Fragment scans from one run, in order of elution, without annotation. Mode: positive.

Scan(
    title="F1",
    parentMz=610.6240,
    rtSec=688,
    mz=[310.312,282.279,299.304,327.339,309.326,311.313,281.297,283.282,565.566,300.311,328.339,566.560],
    intensity=[100,94,45,39,27,24,23,19,17,10,8,5]
)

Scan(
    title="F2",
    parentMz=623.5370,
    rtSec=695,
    mz=[622.027,540.002,217.158,423.361,405.347,477.997,189.165,455.993,175.152,349.959,229.199,558.001,393.971,255.208,120.086,352.167,541.026,188.153,287.947,117.962,161.135],
    intensity=[100,20,12,10,8,7,6,5,5,5,5,4,4,4,3,3,3,3,3,3,3]
)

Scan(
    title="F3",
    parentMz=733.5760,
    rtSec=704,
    mz=[733.578,731.597,293.207,191.185,243.175,438.346,429.336,717.578,730.578,227.127,138.052,221.230,664.542,167.065,217.201,459.312,187.145,206.192,341.212,414.370,306.245,345.280,234.229,249.174,395.367,209.075,689.545,715.501,203.026,254.249,212.232,231.174,221.082,401.277],
    intensity=[100,14,13,9,8,8,8,7,7,7,7,7,7,6,6,6,6,6,6,6,6,6,6,6,6,6,6,5,5,5,5,5,5,5]
)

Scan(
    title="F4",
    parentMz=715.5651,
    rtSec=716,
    mz=[715.563,459.323,421.343,460.329,422.351,133.101,439.350,433.302,440.367,423.359,713.583,247.168,437.213,245.232,713.543,177.159,712.600,461.323,294.218,403.347],
    intensity=[100,90,35,30,18,9,8,5,4,4,3,3,3,3,3,3,3,3,3,3]
)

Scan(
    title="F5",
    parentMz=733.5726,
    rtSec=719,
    mz=[733.573,437.338,477.336,459.322,731.576,730.591,241.198,730.635,478.340,327.164,387.171,199.148,201.164,501.316,234.190,391.181,460.316,479.355,730.544,475.306,639.419,729.585,237.163,366.286],
    intensity=[100,93,28,16,7,7,7,6,6,6,6,5,5,5,5,5,5,5,5,5,5,5,5,5]
)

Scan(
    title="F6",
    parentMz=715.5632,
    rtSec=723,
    mz=[459.322,715.556,460.325,293.207,247.208,294.208,123.040,712.598,141.031,302.284,393.314,309.205,233.146,713.558,305.167,216.180,179.176,445.289,173.128,190.164,205.160,211.129,217.191,174.017,178.117,215.148,246.137,233.190,347.155,113.057,615.350],
    intensity=[100,64,29,12,9,6,6,6,5,5,5,5,5,5,4,4,4,4,4,4,4,4,4,4,4,4,4,4,4,3,3]
)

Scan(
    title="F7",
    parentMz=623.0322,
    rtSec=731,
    mz=[623.032,540.007,477.989,558.019,393.969,413.978,541.007,455.984,475.993,331.958,415.973,269.939,391.969,457.987,351.960,290.928,353.953,329.954,373.965,395.967,245.939,414.975,354.941,478.988,291.937,206.971,289.946,308.935,292.923,285.946,311.946,333.952,267.944,433.980,559.015,265.942],
    intensity=[100,88,35,29,24,18,17,16,15,11,11,9,8,7,7,6,6,5,5,5,5,5,4,4,4,4,4,4,4,3,3,3,3,3,3,3]
)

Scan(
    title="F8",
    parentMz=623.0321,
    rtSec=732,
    mz=[540.006,623.034,477.990,393.969,475.991,558.017,455.988,413.981,415.973,331.955,541.014,351.958,289.944,333.952,269.939,391.971,349.968,274.933,457.984,125.991,559.019,287.951,433.984,478.980,285.949,311.944,353.951,352.940,290.933,204.971,496.006,414.955,371.973,329.962,247.933],
    intensity=[100,86,36,30,30,27,19,17,13,13,12,10,7,7,6,6,5,5,5,5,5,5,5,5,4,4,4,4,4,4,4,3,3,3,3]
)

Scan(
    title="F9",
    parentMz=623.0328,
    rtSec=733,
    mz=[623.032,540.004,477.991,475.993,558.016,393.974,455.988,331.951,415.971,413.976,353.952,351.959,478.994,291.941,541.009,226.951,290.926,457.985,559.016,125.992,414.971,309.945,245.944,248.984,289.939,411.977,329.955,349.959,311.950,395.965,216.923,191.960,288.991,208.967,391.972,205.120],
    intensity=[100,99,42,37,31,24,18,18,17,15,14,12,10,10,9,8,6,6,6,6,5,5,5,5,5,5,5,5,4,4,4,4,4,4,4,4]
)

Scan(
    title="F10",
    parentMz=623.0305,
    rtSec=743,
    mz=[540.005,623.033,477.991,558.018,393.970,475.996,455.991,413.978,415.971,331.953,541.009,351.958,289.945,457.984,287.948,353.955,125.993,349.964,311.946,269.939,204.974,291.942,478.988,329.959,391.974,290.929,395.965,414.969],
    intensity=[100,91,38,31,23,20,16,16,16,15,10,9,7,7,6,6,5,4,4,4,4,4,4,4,4,3,3,3]
)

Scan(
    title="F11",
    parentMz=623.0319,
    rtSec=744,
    mz=[540.005,623.032,477.989,558.016,475.993,393.970,455.987,415.973,541.008,413.975,289.946,331.954,351.963,287.947,457.981,353.959,333.950,291.939,395.965,329.960,478.986,354.941,391.970,559.021,125.992],
    intensity=[100,95,41,35,26,21,21,16,13,13,10,10,7,6,6,6,5,5,4,4,4,4,3,3,3]
)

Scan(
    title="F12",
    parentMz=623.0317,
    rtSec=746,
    mz=[540.008,623.031,477.989,558.018,455.988,393.971,475.994,413.977,415.974,331.954,541.007,351.961,289.945,287.948,457.983,478.988,349.964,329.956,274.931,125.994,269.938,353.955,333.953,291.939,494.003,248.980,290.929],
    intensity=[100,96,45,31,24,24,20,14,14,13,11,9,7,6,6,5,5,4,4,4,4,4,4,4,4,4,4]
)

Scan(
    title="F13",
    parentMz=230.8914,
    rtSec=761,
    mz=[210.923,149.087,228.937,189.110,182.929,202.955,148.085,113.964,100.973,149.941,192.910,117.073,166.915,150.986,182.995,140.916,207.155,191.026,156.905,149.995,185.966,176.946,132.967,137.964,114.956,167.104,150.933,156.080,173.087,215.019,154.987,174.902,121.970,189.036,155.972],
    intensity=[100,88,87,74,73,61,56,55,53,52,49,46,45,43,43,42,41,40,40,36,36,35,35,34,33,33,32,32,32,32,31,31,31,31,30]
)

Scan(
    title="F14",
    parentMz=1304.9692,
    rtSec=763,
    mz=[701.964,703.960,1304.970,622.033,711.964,713.951,685.942,683.944,918.385,713.994,946.435,614.761,232.978,110.912,702.985,433.956,704.945,460.122,356.082,726.986,962.342,681.954,1022.046,692.670,230.882,589.112],
    intensity=[100,35,17,15,15,12,8,8,8,7,6,6,6,6,6,6,5,5,5,5,5,5,5,5,5,5]
)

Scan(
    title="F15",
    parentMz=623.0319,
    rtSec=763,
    mz=[540.006,623.032,477.989,558.016,393.970,475.995,455.987,413.977,415.972,331.954,541.010,351.960,457.983,289.944,353.956,559.022,290.927,287.947,269.938,329.960,478.984,352.945,291.938,309.953,395.966,333.951,311.947,373.965,371.968],
    intensity=[100,88,41,36,24,23,21,15,15,13,11,9,7,7,5,5,5,5,4,4,4,4,4,4,4,3,3,3,3]
)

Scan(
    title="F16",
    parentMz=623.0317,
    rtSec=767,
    mz=[540.006,623.031,477.989,558.016,393.970,475.993,455.986,415.972,413.976,541.008,331.954,351.959,289.944,457.982,373.963,290.927,287.948,291.941,269.937,559.020,478.991,353.956,395.968,329.956,352.945,333.948],
    intensity=[100,94,38,35,25,23,22,15,15,13,13,9,8,5,5,5,5,4,4,4,4,4,4,4,4,3]
)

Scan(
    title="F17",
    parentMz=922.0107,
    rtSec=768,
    mz=[922.011,622.034,791.014,834.419,909.927,619.625,623.042,669.739,301.065,472.180,225.105,602.040,721.951,132.972],
    intensity=[100,19,8,6,6,6,5,5,5,5,5,5,5,5]
)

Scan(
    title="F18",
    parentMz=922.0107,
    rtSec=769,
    mz=[921.999,622.036,528.326,248.902,309.013,226.943,677.964,306.080,713.952,343.778,741.314,346.998,592.795,711.931,644.007,374.970,602.021,705.954,250.910,623.041],
    intensity=[100,27,8,8,8,7,7,6,6,6,5,5,5,5,5,5,5,5,5,5]
)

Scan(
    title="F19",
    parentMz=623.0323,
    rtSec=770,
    mz=[540.006,623.033,477.989,558.018,475.994,393.970,455.987,413.977,331.954,415.974,541.010,351.961,289.944,457.984,478.988,291.941,353.956,559.021,290.928,287.947,373.964,269.938,333.949,395.964,371.968,329.961,352.944,125.991,391.976],
    intensity=[100,86,34,31,24,20,19,14,13,12,11,10,7,7,5,5,4,4,4,4,4,4,4,4,4,4,3,3,3]
)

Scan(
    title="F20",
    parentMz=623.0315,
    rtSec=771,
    mz=[540.006,623.031,477.989,558.017,475.994,393.970,455.987,415.973,413.977,541.007,331.955,351.961,289.942,457.983,353.956,373.965,290.928,287.947,269.937,395.967,309.951,291.940,329.959,478.990,333.948],
    intensity=[100,96,44,33,25,21,20,14,13,12,11,9,7,6,6,5,5,4,4,4,4,4,4,4,4]
)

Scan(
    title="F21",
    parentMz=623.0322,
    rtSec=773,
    mz=[540.006,623.033,477.990,558.018,475.995,393.972,455.988,413.978,415.974,331.956,541.009,351.959,289.944,457.983,291.939,478.988,287.946,353.955,373.966,290.929,329.959,333.951,349.964,559.024,269.937,476.999],
    intensity=[100,93,41,36,25,24,21,17,14,12,11,9,8,7,5,5,5,5,5,5,5,4,4,4,4,3]
)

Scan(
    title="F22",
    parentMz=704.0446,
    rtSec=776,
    mz=[644.008,622.032,645.018,602.015,373.092,313.122,357.063,623.038,542.918,401.447,333.152,492.746,646.021,125.988,399.221,540.019],
    intensity=[100,25,12,11,7,6,6,6,6,6,6,6,6,5,5,5]
)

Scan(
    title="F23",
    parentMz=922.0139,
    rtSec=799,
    mz=[922.007,622.033,223.096,623.048,175.995,704.361,632.741,644.009,383.017,106.024,301.130,469.853,401.798,555.013],
    intensity=[100,11,7,7,7,6,5,5,5,5,5,5,4,4]
)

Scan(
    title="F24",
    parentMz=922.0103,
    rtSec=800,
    mz=[922.011,789.986,275.053,677.976,294.913,715.779,305.181,301.142,500.852,601.739,215.012,321.149,644.026,193.089,642.740,160.181,183.105,251.135],
    intensity=[100,14,8,8,7,6,6,5,5,5,5,5,5,5,5,5,4,4]
)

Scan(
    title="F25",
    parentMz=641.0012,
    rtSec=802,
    mz=[602.020,540.010,520.002,582.016,602.073,306.984,409.954,444.990,204.981,348.877,421.514,638.145,123.994],
    intensity=[100,35,31,31,29,25,24,24,23,22,22,22,21]
)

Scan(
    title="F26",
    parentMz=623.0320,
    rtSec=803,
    mz=[540.007,623.033,477.990,558.017,475.993,393.971,455.987,415.972,413.978,331.953,541.009,351.961,457.983,289.943,478.989,287.947,395.966,269.936,329.959,373.963,204.972,559.017,352.944,349.966,353.955,391.975,291.941],
    intensity=[100,93,36,32,24,23,21,16,14,14,13,9,7,7,5,4,4,4,4,4,4,4,4,3,3,3,3]
)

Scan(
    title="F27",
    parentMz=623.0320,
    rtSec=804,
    mz=[623.032,540.006,477.990,558.017,475.995,393.970,455.988,413.977,415.973,541.008,331.955,351.960,457.985,289.944,395.967,291.939,353.958,329.959,290.928,287.949,478.993,373.963,204.975,333.949,559.020,352.947,476.993],
    intensity=[100,99,39,35,23,21,18,15,14,12,11,9,7,6,6,5,5,4,4,4,4,4,4,4,4,4,3]
)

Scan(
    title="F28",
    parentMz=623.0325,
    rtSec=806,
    mz=[540.006,623.032,477.989,558.017,393.970,475.994,455.988,413.977,331.953,415.973,541.009,351.960,457.985,289.945,290.927,395.968,333.951,559.021,287.947,125.991,478.987,291.939,311.947,391.975,269.937,329.960,353.957],
    intensity=[100,96,40,31,25,24,19,15,14,13,10,9,8,7,5,4,4,4,4,4,4,4,4,4,4,4,4]
)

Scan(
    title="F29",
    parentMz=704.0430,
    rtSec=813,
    mz=[644.011,645.010,602.026,622.023,528.800,356.082,303.874,182.877,541.291,292.088],
    intensity=[100,23,17,9,6,6,6,6,6,6]
)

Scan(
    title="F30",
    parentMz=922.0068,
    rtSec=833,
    mz=[922.010,622.027,622.083,227.048,275.902,237.030,702.806,355.079,380.908,254.032,565.962,285.077,659.286,790.013],
    intensity=[100,20,7,7,6,6,6,6,6,5,5,5,5,5]
)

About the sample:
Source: Atta texana
Instrument: maXis
Setting: fungus garden layer D
Material: fungus garden
Extract: dichloromethane-methanol (2:1)
Method: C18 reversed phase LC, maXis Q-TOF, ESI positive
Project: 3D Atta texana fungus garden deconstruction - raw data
